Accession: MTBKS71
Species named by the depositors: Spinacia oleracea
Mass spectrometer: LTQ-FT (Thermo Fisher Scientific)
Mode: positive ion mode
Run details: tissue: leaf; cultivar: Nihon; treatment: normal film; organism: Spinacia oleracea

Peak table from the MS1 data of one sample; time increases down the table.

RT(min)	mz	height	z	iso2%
32.59	1105.708	1.0e4	-	-
32.59	394.905	1.0e4	-	-
32.59	460.719	8.2e3	-	-
32.62	394.912	9.2e3	-	-
32.68	691.055	2.0e4	-	-
32.68	789.774	1.3e4	-	-
32.68	316.285	1.3e4	-	-
32.68	460.710	1.1e4	-	-
32.68	1105.682	1.1e4	-	-
32.68	368.567	7.8e3	-	-
32.68	539.601	7.8e3	-	-
32.73	541.282	2.0e4	-	-
32.73	691.033	1.2e4	-	-
32.76	309.998	1.5e4	1	36
32.79	691.046	1.7e4	-	-
32.79	614.266	1.6e4	-	-
32.79	789.764	1.4e4	-	-
32.79	552.840	1.4e4	-	-
32.79	502.584	1.0e4	-	-
32.79	921.382	1.0e4	-	-
32.79	797.434	8.5e3	-	-
32.79	189.017	8.2e3	-	-
32.82	350.117	2.7e4	-	-
32.85	304.640	8.5e3	-	-
32.88	308.001	1.3e4	-	-
32.91	523.360	1.4e4	-	-
32.94	236.184	2.2e4	-	-
32.94	614.279	1.9e4	-	-
32.94	691.064	1.8e4	-	-
32.94	789.783	1.4e4	-	-
32.94	502.597	1.1e4	-	-
32.94	921.407	1.1e4	-	-
32.97	460.716	1.1e4	-	-
32.97	394.900	1.1e4	-	-
32.97	425.278	1.0e4	-	-
33.03	614.290	1.5e4	-	-
33.06	487.291	2.1e4	-	-
33.06	469.280	1.4e4	-	-
33.06	1257.622	1.2e4	1	-
33.06	460.699	7.6e3	-	-
33.09	691.046	1.7e4	-	-
33.09	691.075	1.6e4	-	-
33.09	671.326	1.0e4	-	-
33.09	502.605	8.8e3	-	-
33.09	368.579	7.7e3	-	-
33.12	691.056	1.9e4	-	-
33.12	502.593	1.1e4	-	-
33.12	394.896	1.1e4	-	-
33.12	1382.085	1.1e4	-	-
33.12	1105.661	9.3e3	-	-
33.12	1135.089	8.0e3	2	-
33.12	368.569	7.6e3	-	-
33.18	614.270	1.5e4	-	-
33.18	552.842	1.4e4	-	-
33.18	394.888	1.1e4	-	-
33.18	502.582	9.6e3	-	-
33.18	523.360	9.3e3	-	-
33.18	425.266	8.9e3	-	-
33.21	541.616	8.3e3	-	-
33.24	381.036	1.4e4	-	-
33.24	789.787	1.2e4	-	-
33.24	659.272	1.0e4	-	-
33.24	304.640	8.8e3	-	-
33.27	236.184	2.4e4	-	-
33.27	921.437	9.4e3	-	-
33.30	309.998	1.2e4	-	-
33.33	614.274	1.6e4	-	-
33.36	507.273	2.0e4	1	-
33.39	614.261	1.3e4	-	-
33.39	552.835	9.9e3	-	-
33.39	378.030	8.1e3	-	-
33.42	745.273	9.8e3	1	-
33.42	470.358	9.2e3	-	-
33.45	681.147	8.5e3	-	-
33.48	551.854	1.1e4	-	-
33.51	614.298	1.8e4	-	-
33.51	552.868	1.6e4	-	-
33.51	502.609	1.2e4	-	-
33.51	697.141	1.2e4	-	-
33.51	460.726	1.1e4	-	-
33.51	425.287	1.1e4	-	-
33.51	921.428	1.1e4	-	-
33.51	1382.114	1.0e4	-	-
33.51	368.582	7.8e3	-	-
33.54	1105.679	8.6e3	-	-
33.57	394.909	9.5e3	-	-
33.57	425.282	8.8e3	-	-
33.60	541.282	2.7e4	-	-
33.63	789.770	1.2e4	-	-
33.66	671.326	1.4e4	-	-
33.66	1257.621	1.3e4	1	-
33.66	687.300	9.4e3	-	-
33.69	487.291	2.3e4	1	-
33.69	614.287	1.4e4	-	-
33.69	631.334	1.1e4	-	-
33.69	1134.587	1.1e4	2	-
33.69	502.601	8.6e3	-	-
33.69	324.671	7.9e3	-	-
33.78	308.001	1.6e4	-	-
33.78	309.998	1.6e4	-	-
33.78	460.693	8.2e3	-	-
33.81	691.037	1.7e4	-	-
33.81	614.256	1.5e4	-	-
33.81	789.752	1.4e4	-	-
33.81	381.036	1.4e4	-	-
33.81	651.135	1.3e4	-	-
33.81	552.830	1.3e4	-	-
33.81	502.574	9.6e3	-	-
33.81	921.373	9.1e3	-	-
33.81	394.882	9.0e3	-	-
33.81	425.259	7.8e3	-	-
33.84	378.030	8.9e3	1	-
33.90	1105.660	9.8e3	-	-
33.96	691.066	1.6e4	-	-
33.96	614.283	1.4e4	-	-
33.96	789.785	1.4e4	-	-
33.96	552.856	1.3e4	-	-
33.96	921.411	9.4e3	-	-
33.96	502.599	9.2e3	-	-
33.96	425.278	8.1e3	-	-
33.96	541.616	7.5e3	-	-
33.99	382.030	8.6e3	-	-
34.02	308.001	1.5e4	-	-
34.08	691.027	1.6e4	-	-
34.08	821.418	1.3e4	1	-
34.08	789.747	1.2e4	-	-
34.08	856.455	9.6e3	-	-
34.08	425.252	8.5e3	-	-
34.08	394.878	8.3e3	-	-
34.08	460.692	8.1e3	-	-
34.11	469.354	2.7e4	-	-
34.14	541.282	2.7e4	-	-
34.14	350.117	2.4e4	-	-
34.14	691.035	1.3e4	-	-
34.14	614.254	1.3e4	-	-
34.14	552.831	1.1e4	-	-
34.17	614.264	1.6e4	-	-
34.17	552.840	1.3e4	-	-
34.17	460.701	8.8e3	-	-
34.20	460.713	9.3e3	-	-
34.23	298.274	1.4e4	-	-
34.23	502.595	8.6e3	-	-
34.26	599.411	1.5e4	1	-
34.26	691.077	1.5e4	-	-
34.26	552.859	1.4e4	-	-
34.26	541.617	1.2e4	-	-
34.26	345.061	8.5e3	-	-
34.29	913.481	2.9e4	1	-
34.29	921.415	8.9e3	-	-
34.29	470.357	8.7e3	-	-
34.32	614.292	1.4e4	-	-
34.32	930.508	9.1e3	-	-
34.35	1276.673	2.4e4	2	-
34.35	795.417	9.8e3	-	-
34.35	1276.424	9.8e3	-	-
34.35	1021.741	8.3e3	-	-
34.35	1022.343	8.3e3	-	-
34.38	1021.940	8.1e3	-	-
34.41	448.246	1.7e4	-	-
34.41	614.271	1.6e4	-	-
34.41	309.998	1.5e4	-	-
34.41	789.769	1.3e4	-	-
34.41	1382.062	9.5e3	-	-
34.44	781.439	1.4e4	1	-
34.47	691.029	1.2e4	-	-
34.47	614.251	1.1e4	-	-
34.47	502.569	7.9e3	-	-
34.59	236.184	2.5e4	-	-
34.59	614.280	1.8e4	-	-
34.59	552.852	1.3e4	-	-
34.62	394.900	1.3e4	-	-
34.62	460.714	1.1e4	-	-
34.62	368.573	8.3e3	-	-
34.66	552.832	9.5e3	-	-
34.71	856.455	2.8e4	1	-
34.71	236.184	2.1e4	-	-
34.71	677.376	1.4e4	1	-
34.71	614.234	1.2e4	-	-
34.74	691.028	1.7e4	-	-
34.74	614.251	1.7e4	-	-
34.74	552.826	1.4e4	-	-
34.74	842.419	1.2e4	1	-
34.74	502.571	1.1e4	-	-
34.78	425.272	1.1e4	-	-
34.84	381.036	1.3e4	-	-
34.84	614.296	1.2e4	-	-
34.84	552.858	9.5e3	-	-
34.84	470.358	9.3e3	-	-
34.90	368.566	7.6e3	-	-
34.93	614.268	1.7e4	-	-
34.93	552.832	1.2e4	-	-
34.93	1382.042	1.1e4	-	-
34.93	921.383	1.0e4	-	-
34.96	336.290	2.7e4	-	-
34.96	425.255	8.9e3	-	-
34.96	541.615	8.9e3	-	-
34.96	460.691	8.4e3	-	-
34.99	691.037	1.8e4	-	-
34.99	502.579	1.1e4	-	-
34.99	394.886	1.0e4	-	-
34.99	460.697	9.6e3	-	-
34.99	425.261	8.5e3	-	-
35.02	460.702	8.4e3	-	-
35.05	691.049	1.7e4	-	-
35.05	789.768	1.3e4	-	-
35.08	541.282	2.6e4	-	-
35.08	350.117	2.5e4	-	-
35.08	236.184	2.5e4	-	-
35.11	789.746	1.4e4	-	-
35.11	681.147	9.1e3	-	-
35.14	691.024	1.4e4	-	-
35.14	921.359	8.5e3	-	-
35.17	541.275	7.7e3	-	-
35.20	614.277	1.8e4	-	-
35.20	394.899	1.2e4	-	-
35.20	502.591	1.1e4	-	-
35.20	425.270	1.1e4	-	-
35.20	1382.069	9.9e3	-	-
35.20	460.709	9.7e3	-	-
35.20	921.401	9.6e3	-	-
35.20	368.570	8.7e3	-	-
35.23	691.058	1.8e4	-	-
35.23	308.001	1.6e4	-	-
35.23	552.851	1.6e4	-	-
35.26	236.184	2.2e4	-	-
35.32	541.616	9.2e3	-	-
35.35	551.854	1.1e4	-	-
35.35	304.640	8.6e3	-	-
35.41	478.293	9.9e3	-	-
35.47	490.293	1.9e4	1	-
35.47	617.421	1.4e4	1	-
35.50	350.117	2.7e4	1	-
35.50	381.036	1.2e4	-	-
35.53	552.856	9.1e3	-	-
35.53	188.019	7.8e3	-	-
35.56	236.184	2.4e4	1	-
35.56	485.288	2.3e4	1	-
35.56	614.264	1.8e4	-	-
35.56	308.001	1.5e4	-	-
35.56	394.889	1.0e4	-	-
35.59	1382.049	9.6e3	-	-
35.59	394.884	9.4e3	-	-
35.59	460.699	9.1e3	-	-
35.59	651.360	8.0e3	-	-
35.62	614.253	1.4e4	-	-
35.62	425.254	1.0e4	-	-
35.62	502.569	9.5e3	-	-
35.62	394.878	8.9e3	-	-
35.62	460.692	8.4e3	-	-
35.65	552.835	1.1e4	-	-
35.68	691.030	1.4e4	-	-
35.68	552.828	1.2e4	-	-
35.68	789.745	1.1e4	-	-
35.68	502.574	9.4e3	-	-
35.71	236.184	2.5e4	-	-
35.77	189.017	8.5e3	-	-
35.80	592.334	3.0e4	1	-
35.80	691.077	1.4e4	-	-
35.83	350.117	2.6e4	-	-
35.83	236.184	2.3e4	-	-
35.83	322.274	1.5e4	-	-
35.89	914.513	2.3e4	1	-
35.89	439.358	1.9e4	-	-
35.89	897.487	1.9e4	1	-
35.92	350.117	2.7e4	-	-
35.92	614.265	1.6e4	-	-
35.92	921.389	9.3e3	-	-
35.95	394.897	1.1e4	-	-
35.99	236.184	2.4e4	1	-
35.99	502.580	9.0e3	-	-
35.99	541.616	8.5e3	-	-
36.02	1461.433	9.9e3	3	-
36.05	309.998	1.6e4	-	-
36.05	789.803	1.2e4	-	-
36.09	614.256	1.4e4	-	-
36.09	612.210	8.9e3	-	-
36.15	617.421	1.7e4	1	-
36.15	269.803	7.8e3	-	-
36.19	614.284	1.8e4	-	-
36.19	552.856	1.5e4	-	-
36.19	309.998	1.5e4	-	-
36.19	394.899	1.4e4	-	-
36.19	460.713	1.1e4	-	-
36.19	557.300	8.7e3	-	-
36.22	236.184	2.7e4	-	-
36.22	425.277	1.1e4	-	-
36.22	378.030	9.4e3	-	-
36.28	614.297	2.1e4	-	-
36.28	308.001	1.6e4	-	-
36.28	552.867	1.5e4	-	-
36.28	425.286	1.2e4	-	-
36.28	460.725	1.2e4	-	-
36.28	736.414	1.2e4	-	-
36.28	394.905	1.2e4	-	-
36.28	1026.487	1.1e4	1	-
36.28	368.579	8.5e3	-	-
36.31	699.358	2.6e4	1	-
36.31	1335.737	2.6e4	1	-
36.31	1132.743	2.0e4	-	-
36.31	1148.602	1.8e4	2	-
36.31	338.693	1.7e4	-	-
36.31	1485.769	1.4e4	1	-
36.31	715.332	1.4e4	-	-
36.31	502.603	1.1e4	-	-
36.31	1052.409	1.0e4	-	-
36.31	382.030	1.0e4	-	-
36.31	704.336	8.2e3	-	-
36.35	691.059	2.8e4	-	-
36.35	789.778	2.2e4	-	-
36.35	921.407	1.7e4	-	-
36.35	425.272	1.7e4	-	-
36.35	1382.077	1.6e4	-	-
36.35	1105.675	1.4e4	-	-
36.35	747.430	1.3e4	-	-
36.35	610.213	1.2e4	1	-
36.38	1458.152	8.9e3	3	-
36.42	308.001	1.6e4	-	-
36.42	381.036	1.2e4	-	-
36.45	1238.361	1.3e4	-	-
36.45	266.233	1.2e4	-	-
36.45	925.021	1.0e4	-	-
36.49	826.425	2.4e4	1	-
36.49	840.403	2.3e4	-	-
36.49	508.341	2.2e4	-	-
36.49	1238.695	8.8e3	-	-
36.49	1104.707	7.9e3	-	-
36.52	249.206	2.2e4	-	-
36.52	614.260	1.8e4	-	-
36.52	921.379	1.1e4	-	-
36.52	502.579	9.2e3	-	-
36.52	425.265	8.9e3	-	-
36.52	394.881	7.7e3	-	-
36.56	541.282	2.6e4	-	-
36.56	266.233	1.4e4	-	-
36.62	551.353	1.6e4	-	-
36.62	995.456	1.1e4	-	-
36.62	841.407	9.8e3	-	-
36.65	387.181	2.4e4	1	-
36.65	404.207	1.4e4	1	-
36.65	425.259	9.4e3	-	-
36.65	621.355	8.8e3	-	-
36.71	541.616	8.7e3	-	-
36.74	236.184	2.4e4	-	-
36.77	781.439	1.0e4	1	-
36.83	308.001	1.5e4	1	-
36.83	963.547	8.5e3	-	-
36.83	470.358	7.7e3	-	-
36.89	541.282	1.7e4	-	-
36.89	552.836	1.3e4	-	-
36.89	1095.568	1.3e4	-	-
36.92	225.796	1.9e4	-	-
36.92	1180.685	1.2e4	-	-
36.96	715.332	2.5e4	-	-
36.96	425.273	2.0e4	-	-
36.96	1026.487	1.6e4	-	-
36.96	325.210	9.4e3	-	-
36.96	347.200	8.8e3	-	-
36.99	1382.056	2.3e4	-	-
36.99	425.268	2.2e4	-	-
36.99	694.382	2.1e4	1	-
36.99	921.390	2.1e4	-	-
36.99	497.312	2.0e4	-	-
36.99	839.430	1.7e4	-	-
36.99	253.080	1.5e4	-	-
36.99	368.565	1.4e4	-	-
36.99	761.445	1.3e4	-	-
36.99	345.534	1.0e4	-	-
36.99	1354.663	9.7e3	-	-
37.02	789.776	2.8e4	-	-
37.02	394.889	2.5e4	-	-
37.02	1382.071	2.4e4	-	-
37.02	1105.665	2.3e4	-	-
37.02	1148.602	2.2e4	2	-
37.02	460.712	2.0e4	-	-
37.02	460.703	2.0e4	-	-
37.02	425.275	1.9e4	-	-
37.02	338.693	1.9e4	-	-
37.02	747.429	1.5e4	-	-
37.02	614.245	1.3e4	-	-
37.02	1052.409	1.2e4	-	-
37.02	1335.732	1.2e4	-	-
37.02	766.738	1.2e4	-	-
37.02	345.528	1.0e4	-	-
37.02	425.257	1.0e4	-	-
37.02	394.884	1.0e4	-	-
37.02	552.825	1.0e4	-	-
37.02	327.697	9.6e3	-	-
37.02	502.571	9.5e3	-	-
37.02	696.349	8.9e3	-	-
37.02	325.202	8.1e3	-	-
37.02	368.556	7.7e3	-	-
37.04	502.583	2.5e4	-	-
37.04	425.262	2.3e4	-	-
37.04	368.561	1.7e4	-	-
37.04	515.312	1.3e4	1	-
37.04	716.335	1.1e4	-	-
37.04	1054.407	9.7e3	-	-
37.04	677.326	7.9e3	-	-
37.07	394.903	2.6e4	-	-
37.07	921.417	2.6e4	-	-
